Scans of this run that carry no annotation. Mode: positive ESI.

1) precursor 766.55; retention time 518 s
62.00   12, 124.05   15, 136.05   12, 158.96   39, 226.95   73, 294.94   20, 350.31   13, 362.92   30, 374.85   15, 512.61   14, 570.81   14, 590.51   56, 591.51   21, 591.55   12, 593.51   14, 744.84   13, 745.17   17, 766.55   100

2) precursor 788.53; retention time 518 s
123.09   18, 132.99   18, 158.96   30, 158.99   20, 160.97   19, 162.95   20, 218.92   20, 221.00   20, 226.83   18, 226.95   73, 242.93   19, 243.93   29, 277.11   22, 307.18   23, 362.93   19, 558.33   26, 661.48   18, 788.52   100

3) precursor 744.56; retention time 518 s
135.00   14, 135.11   13, 226.95   32, 238.26   14, 258.24   21, 277.19   17, 298.91   15, 310.31   22, 328.33   19, 332.58   16, 403.30   15, 487.44   16, 550.51   100, 551.53   17, 572.40   14, 675.78   18, 676.90   14, 744.51   13

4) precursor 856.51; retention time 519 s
90.97   27, 135.01   23, 158.96   35, 174.95   24, 185.25   28, 207.14   24, 217.05   26, 226.95   70, 286.18   32, 362.93   28, 447.88   36, 514.89   26, 788.52   100, 789.54   47, 853.58   29, 853.75   35, 854.59   26, 856.73   28

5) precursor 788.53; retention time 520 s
84.65   29, 113.51   29, 116.99   26, 125.11   26, 158.96   33, 159.00   26, 160.98   43, 215.08   26, 226.95   33, 243.95   71, 312.86   32, 373.31   29, 530.31   26, 558.86   35, 656.40   28, 746.54   29, 787.03   33, 788.53   100

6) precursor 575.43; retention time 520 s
226.95   44, 244.88   31, 262.89   27, 282.90   26, 322.86   31, 371.16   56, 371.27   32, 447.28   31, 463.31   49, 529.45   28, 541.83   30, 544.78   29, 553.35   35, 556.43   27, 560.78   27, 573.38   30, 573.52   34, 575.43   100

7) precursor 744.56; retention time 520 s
128.95   30, 158.96   27, 176.09   29, 188.08   30, 200.95   45, 219.10   29, 226.95   100, 258.24   35, 292.30   45, 310.31   35, 328.33   27, 452.78   27, 492.76   29, 550.51   72, 613.55   28, 663.12   35, 742.55   44, 744.50   34

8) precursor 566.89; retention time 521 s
45.71   13, 81.36   11, 90.97   11, 141.50   11, 151.15   11, 158.96   47, 226.95   100, 227.96   12, 230.94   14, 294.32   11, 457.51   11, 511.48   11, 523.17   13, 533.35   11, 564.66   12, 565.31   12, 565.38   12, 566.65   11

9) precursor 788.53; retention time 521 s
73.60   49, 126.07   48, 158.97   62, 160.98   56, 176.35   47, 226.95   100, 227.95   44, 235.70   39, 243.94   52, 392.32   40, 400.28   44, 408.57   50, 410.08   39, 486.39   49, 557.08   43, 571.45   56, 575.46   47, 768.03   52

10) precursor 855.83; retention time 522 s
99.87   35, 158.96   36, 159.97   39, 165.09   33, 226.95   100, 243.94   37, 267.08   38, 311.94   61, 315.90   39, 372.83   31, 379.93   39, 430.92   36, 431.38   31, 446.83   33, 447.90   65, 692.78   33, 788.51   63, 789.52   70

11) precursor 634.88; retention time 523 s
59.49   19, 70.75   21, 125.11   17, 129.39   17, 158.97   77, 179.11   20, 203.81   18, 226.95   100, 237.16   25, 277.18   24, 283.25   18, 325.18   21, 563.28   18, 567.45   18, 625.78   20, 632.44   42, 632.94   29, 635.08   18

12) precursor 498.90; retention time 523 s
84.74   25, 90.98   25, 122.08   23, 158.96   100, 162.95   25, 190.04   27, 202.09   30, 226.95   57, 230.93   27, 231.10   24, 289.13   25, 298.92   34, 312.88   26, 315.18   25, 456.24   25, 496.26   24, 496.35   25, 499.28   25

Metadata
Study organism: Actinomyces
MS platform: maXis
Title: ICBG Stuffs Upload
Keywords: proteomics
Repository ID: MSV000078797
